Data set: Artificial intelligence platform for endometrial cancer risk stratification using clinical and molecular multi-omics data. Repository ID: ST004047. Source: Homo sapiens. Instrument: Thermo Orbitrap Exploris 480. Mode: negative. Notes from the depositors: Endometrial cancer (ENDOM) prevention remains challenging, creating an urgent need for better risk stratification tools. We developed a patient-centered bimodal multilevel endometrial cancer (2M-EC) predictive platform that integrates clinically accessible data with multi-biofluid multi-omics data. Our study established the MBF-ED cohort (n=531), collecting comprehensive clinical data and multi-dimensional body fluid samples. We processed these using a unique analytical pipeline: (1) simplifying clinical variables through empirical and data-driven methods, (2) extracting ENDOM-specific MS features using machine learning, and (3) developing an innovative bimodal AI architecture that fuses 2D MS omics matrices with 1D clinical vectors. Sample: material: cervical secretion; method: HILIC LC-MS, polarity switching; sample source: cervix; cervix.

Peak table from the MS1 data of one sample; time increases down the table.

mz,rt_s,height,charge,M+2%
350.869,362,8.3e5,-,-
73.029,362,7.7e5,-,-
448.846,362,3.3e5,-,-
824.723,362,2.7e5,-,-
224.166,362,2.4e5,-,-
252.892,363,5.6e5,-,-
334.838,363,5.1e5,-,-
384.037,363,4.8e5,-,-
644.800,363,3.5e5,-,-
546.823,363,3.4e5,-,-
726.746,363,2.5e5,-,-
173.082,363,2.4e5,-,-
87.009,363,7.9e5,-,-
352.867,363,2.2e5,-,-
130.051,364,1.9e6,1,-
134.047,364,1.8e6,1,-
191.067,364,1.3e6,1,-
108.012,364,5.8e5,-,-
88.042,364,4.4e5,-,-
165.040,365,3.1e6,-,-
124.007,365,1.5e6,-,-
166.018,365,1.5e6,1,6
259.130,365,1.4e6,-,-
138.971,365,5.6e5,-,-
297.086,365,3.7e5,-,-
86.025,365,2.6e5,-,-
180.991,365,1.2e6,-,-
236.861,365,1.1e6,-,-
87.009,365,7.6e5,-,-
521.102,365,3.1e5,-,-
216.099,366,1.2e6,-,-
131.046,366,4.2e5,-,-
100.934,366,3.7e5,-,-
202.083,367,8.9e5,1,-
73.029,367,6.9e5,-,-
183.041,367,3.0e5,-,-
185.057,367,5.2e5,-,-
247.039,367,4.3e5,-,-
182.970,367,4.2e5,-,-
142.975,367,2.9e5,-,-
